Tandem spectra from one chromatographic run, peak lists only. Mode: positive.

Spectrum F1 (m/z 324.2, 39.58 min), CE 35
strong (>30%): 268.1
weak (<5%): 212.0

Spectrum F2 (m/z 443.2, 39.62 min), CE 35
strong (>30%): 205.0 215.1 233.0 251.1
medium (5-30%): 143.1 145.1 156.9 158.9 163.1 173.1 177.1 187.0 191.0 207.2 209.1 407.2 425.2
weak (<5%): 128.0 129.9 138.9 146.9 150.8 160.9 175.0 223.1 262.6 269.0 283.4 323.3 359.2 369.1 385.4 389.2 404.7 415.3

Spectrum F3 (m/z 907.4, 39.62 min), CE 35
strong (>30%): 761.3
medium (5-30%): 599.3 853.3
weak (<5%): 452.3 470.2 632.2 691.2 743.3 803.4 889.2

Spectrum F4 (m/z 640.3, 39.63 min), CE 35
strong (>30%): 443.0
medium (5-30%): 189.1 463.2 543.7 550.6 576.7 597.5 603.3 604.4 605.1 605.7 622.2 627.8
weak (<5%): 208.9 240.0 250.1 252.8 331.2 379.3 414.5 417.3 431.3 478.3 498.3 524.9 533.1 535.1 540.0 577.3 578.1 631.2

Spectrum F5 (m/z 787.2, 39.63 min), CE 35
strong (>30%): 317.1 478.9 625.0 641.6 747.6 752.2 767.7
medium (5-30%): 273.1 294.1 302.2 316.5 333.4 345.3 348.5 359.4 427.4 442.6 454.0 461.2 463.0 496.3 585.7 631.2 640.3 640.9 651.4 685.3 754.0 768.9 769.6
weak (<5%): 494.1

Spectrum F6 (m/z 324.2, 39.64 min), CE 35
strong (>30%): 268.1
weak (<5%): 212.1

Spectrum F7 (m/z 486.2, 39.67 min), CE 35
strong (>30%): 450.2 468.2
medium (5-30%): 347.0 379.2 451.1 469.2
weak (<5%): 301.1 361.1 404.2 422.2 432.3

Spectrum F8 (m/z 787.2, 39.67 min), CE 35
strong (>30%): 317.1 625.2 641.1 759.1 768.9
medium (5-30%): 259.9 270.8 359.2 413.1 453.1 469.3 478.9 505.1 607.0 630.1 649.1 664.9 696.3 698.9
weak (<5%): 228.3 329.3 348.2 389.4 461.1 502.9 600.8 624.2 635.4 648.0 651.1 701.4 732.7

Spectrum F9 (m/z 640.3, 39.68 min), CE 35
strong (>30%): 442.8
medium (5-30%): 312.2 354.2 460.2 462.2 474.3 478.1 493.5 510.2 525.3 539.6 559.0 561.7 567.0 569.4 573.1 577.3 579.6 584.0 587.8 591.3 604.3 605.2 606.6 618.5 621.9 622.6 623.4 628.8
weak (<5%): 205.2 413.6 488.0 535.5 551.2 594.3 620.5

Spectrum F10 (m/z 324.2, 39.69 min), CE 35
strong (>30%): 268.1
weak (<5%): 212.1

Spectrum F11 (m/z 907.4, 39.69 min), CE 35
strong (>30%): 761.2
medium (5-30%): 599.3 853.2
weak (<5%): 470.3 632.1 743.3 778.3 871.2 889.1

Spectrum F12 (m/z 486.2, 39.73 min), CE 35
strong (>30%): 450.2 468.2
medium (5-30%): 347.1 379.1 451.2 469.2
weak (<5%): 361.1 404.3

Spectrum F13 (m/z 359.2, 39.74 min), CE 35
strong (>30%): 197.0
medium (5-30%): 285.1 313.0 331.0
weak (<5%): 179.0 269.1 341.2

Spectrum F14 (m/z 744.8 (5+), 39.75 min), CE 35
strong (>30%): 700.4 933.4
medium (5-30%): 696.0 796.6 824.4 832.0 846.2 923.4 924.4
weak (<5%): 722.4 725.1 789.4 825.5 839.3 874.5 877.2 901.2 927.5 928.2 934.3

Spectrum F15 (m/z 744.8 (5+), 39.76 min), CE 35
strong (>30%): 700.3 933.4
medium (5-30%): 696.0 824.5 831.9 846.1 901.0 923.4
weak (<5%): 462.1 789.4 796.7 839.4 874.3 877.2 924.4 927.9 1009.3

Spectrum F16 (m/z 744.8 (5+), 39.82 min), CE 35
strong (>30%): 700.4 933.5
medium (5-30%): 725.1 824.5 832.0 846.2 877.2 923.4 924.5 927.7
weak (<5%): 462.4 691.9 695.9 789.6 796.7 825.4 874.5 901.3

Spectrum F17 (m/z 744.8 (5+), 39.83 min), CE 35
strong (>30%): 700.3 933.4
medium (5-30%): 696.1 824.4 846.1 874.3 923.4 927.7
weak (<5%): 462.2 725.1 796.6 817.7 831.9 839.3 841.7 877.1 901.1 924.5 1009.4

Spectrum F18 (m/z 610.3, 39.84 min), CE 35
strong (>30%): 575.1
medium (5-30%): 413.1
weak (<5%): 394.8 430.7 557.0 592.5

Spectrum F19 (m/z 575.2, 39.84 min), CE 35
strong (>30%): 187.0 205.0 215.0 233.0 251.0 395.1 413.1
medium (5-30%): 173.1 177.0 189.1 191.1 197.0 206.1 209.1 216.0 217.1 234.1 252.2 268.9 341.1 359.1 377.1 396.1 397.3 414.2
weak (<5%): 163.0 169.1 190.4 199.1 223.0 235.1 271.1 323.2 349.3 378.2 557.2

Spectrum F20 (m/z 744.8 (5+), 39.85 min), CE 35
strong (>30%): 700.4 933.5
medium (5-30%): 696.1 824.5 832.0 846.3 923.4 924.4
weak (<5%): 462.1 722.4 725.1 796.8 825.5 842.2 874.5 877.3 901.1 927.6 1009.7

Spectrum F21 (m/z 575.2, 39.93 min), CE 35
strong (>30%): 187.1 205.0 215.1 233.0 251.0 395.1 413.1
medium (5-30%): 173.1 177.0 189.2 191.0 197.1 209.1 268.9 323.2 359.1 377.2 397.1
weak (<5%): 163.1 171.2 175.0 179.1 181.0 199.0 217.0 223.0 235.1 257.1 283.1 295.1 305.2 313.2 317.2 335.2 341.1 557.2

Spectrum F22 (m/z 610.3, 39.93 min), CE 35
strong (>30%): 575.2
medium (5-30%): 233.0 250.9 268.8 413.0 430.8
weak (<5%): 394.9 430.1 592.4

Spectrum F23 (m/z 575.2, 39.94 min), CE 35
strong (>30%): 205.1 215.0 233.0 250.9 395.1 413.1
medium (5-30%): 172.9 187.0 189.0 191.0 197.1 209.0 217.0 269.1 341.1 359.1 377.1 396.2 397.2 414.2
weak (<5%): 163.1 169.1 177.0 179.1 199.1 206.2 216.1 223.1 234.1 252.0 283.1 295.1 299.0 313.1 323.1 539.2

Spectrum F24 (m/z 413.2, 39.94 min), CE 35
strong (>30%): 205.1 215.1 233.1 251.0 395.1
medium (5-30%): 124.9 143.0 144.9 159.1 173.0 177.0 187.0 191.1 209.1 377.2
weak (<5%): 127.0 146.9 151.0 163.0 168.9 189.1 223.0 281.1 295.1 323.2 341.2 359.3

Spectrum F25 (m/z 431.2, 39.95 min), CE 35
strong (>30%): 413.1
medium (5-30%): 233.0 251.9 267.1 377.0 395.0
weak (<5%): 223.1 250.6 281.2 285.1 350.1 359.1 365.2 366.3 372.2 385.4

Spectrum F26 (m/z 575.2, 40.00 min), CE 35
strong (>30%): 205.0 215.0 233.1 251.0 395.2 413.1
medium (5-30%): 173.1 177.1 187.1 189.0 191.1 197.1 209.1 269.0 341.1 359.2 377.2
weak (<5%): 163.0 179.0 198.9 213.1 217.0 234.9 255.1 261.2 305.2 313.2 317.1 323.2 329.3 335.0 397.2 539.2 557.3

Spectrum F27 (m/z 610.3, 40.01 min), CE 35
strong (>30%): 575.2
medium (5-30%): 205.1 233.0 250.9 268.9 413.0 430.5 592.3
weak (<5%): 173.0 187.1 214.9 268.2 429.5

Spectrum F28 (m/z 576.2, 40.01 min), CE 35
strong (>30%): 205.0 215.1 233.0 251.0 395.2 413.1
medium (5-30%): 173.0 177.1 187.1 189.1 191.0 209.0 216.1 217.0 234.0 252.0 269.0 359.2 377.1 396.2 397.3 414.2
weak (<5%): 163.0 169.0 188.0 197.0 201.1 206.0 235.1 239.0 283.0 295.1 323.2 341.1 378.3 557.2

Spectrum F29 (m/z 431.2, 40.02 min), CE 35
strong (>30%): 252.1 413.0
medium (5-30%): 124.9 144.8 163.2 233.0 235.1 251.1 262.9 268.9 289.2 316.1 320.8 323.3 339.3 347.3 359.2 367.4 377.1 385.2 395.0 395.8 406.1
weak (<5%): 267.0 273.2 295.3 299.0 302.1 305.3 315.3 335.3 345.1 387.3 407.0 413.7 422.1

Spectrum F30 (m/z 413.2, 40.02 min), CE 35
strong (>30%): 187.0 205.1 215.1 233.0 251.0 395.3
medium (5-30%): 124.9 143.0 145.0 159.1 163.0 173.0 177.0 191.0 209.1 223.1 323.2 341.1 377.2
weak (<5%): 127.0 130.8 151.0 169.0 189.1 197.1 217.1 299.1 313.1 317.1 359.1 376.4 394.6

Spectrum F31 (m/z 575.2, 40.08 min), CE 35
strong (>30%): 215.1 233.1 251.1 413.1
medium (5-30%): 173.0 187.1 189.1 191.0 205.1 209.1 269.1 359.1 377.2 395.1 557.1
weak (<5%): 177.0 197.0 217.0 235.0 313.2 317.1 323.1 341.2 397.1 539.0

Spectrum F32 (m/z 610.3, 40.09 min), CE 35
strong (>30%): 269.8 576.2
medium (5-30%): 205.1 233.0 234.1 250.9 251.8 268.7 413.2 414.1 430.2 431.1 431.7 449.1 558.2 579.4 593.1
weak (<5%): 174.1 187.1 188.0 191.0 215.0 216.0 286.9 312.8 395.8 412.4 489.8 530.6 534.9 547.0 571.0 572.4 573.3 585.6 594.5

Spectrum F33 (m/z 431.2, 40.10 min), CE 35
strong (>30%): 413.1
medium (5-30%): 213.4 215.0 233.3 234.9 245.2 251.0 252.2 278.1 285.2 290.4 321.0 325.1 341.2 349.1 371.6 377.0 385.1 386.6 395.0 399.6 401.1 411.3
weak (<5%): 174.8 180.1 203.1 211.2 315.7 318.0 333.1 344.9 346.0 347.3 350.1 414.0 415.2

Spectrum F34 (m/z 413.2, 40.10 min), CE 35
strong (>30%): 187.0 205.1 215.1 233.0 251.0 395.2
medium (5-30%): 124.9 126.8 143.0 145.0 151.0 159.1 163.0 173.0 177.1 189.1 191.1 209.0 223.0 377.2
weak (<5%): 131.1 197.1 207.2 217.0 225.2 243.1 255.0 267.2 281.1 295.1 323.0 335.2 341.3 359.2 404.4

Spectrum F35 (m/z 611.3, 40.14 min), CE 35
strong (>30%): 269.8 576.3
medium (5-30%): 233.1 251.0 252.0 268.4 286.9 396.0 413.1 414.1 430.2 431.5 449.1 565.1 572.5 575.0 579.4 593.2 599.7
weak (<5%): 173.1 177.0 235.2 313.3 328.9 360.2 376.8 448.1 489.3 492.3 522.3 550.9 555.3 573.5

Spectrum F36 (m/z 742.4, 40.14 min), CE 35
strong (>30%): 400.3 416.2 418.3 580.4 596.3
medium (5-30%): 250.2 398.3 434.3 562.3 578.3 678.9 712.5 724.4
weak (<5%): 251.2 269.2 336.3 382.2 532.4 542.3 560.3 579.8 642.8 686.2 697.6 720.4

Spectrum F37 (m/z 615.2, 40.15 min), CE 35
strong (>30%): 453.2
medium (5-30%): 391.3 525.2 597.1
weak (<5%): 409.3 435.2 555.3

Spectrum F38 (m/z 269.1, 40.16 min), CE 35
strong (>30%): 251.0
medium (5-30%): 147.1 213.1 223.2 233.2
weak (<5%): 81.0 96.0 107.0 109.1 111.9 132.8 135.0 137.1 139.0 159.0 162.9 169.1 170.9 180.8 187.1 189.1 191.2 195.0 199.3 211.1 224.2 225.0 227.2 228.1 236.9 240.9 255.2

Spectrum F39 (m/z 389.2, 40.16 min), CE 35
strong (>30%): 166.0 209.9 371.8
medium (5-30%): 119.9 226.8 371.1
weak (<5%): 313.1

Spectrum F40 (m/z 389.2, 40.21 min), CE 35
strong (>30%): 166.0 209.8 371.7
medium (5-30%): 119.9 370.8
weak (<5%): 226.9

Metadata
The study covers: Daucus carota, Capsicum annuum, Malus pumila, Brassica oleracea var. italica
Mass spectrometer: LTQ-FT (Thermo Fisher Scientific)
Sample: isolate: KDRI2022_SE62_KP014; organism: Cucurbita maxima; tissue: fruit
Project: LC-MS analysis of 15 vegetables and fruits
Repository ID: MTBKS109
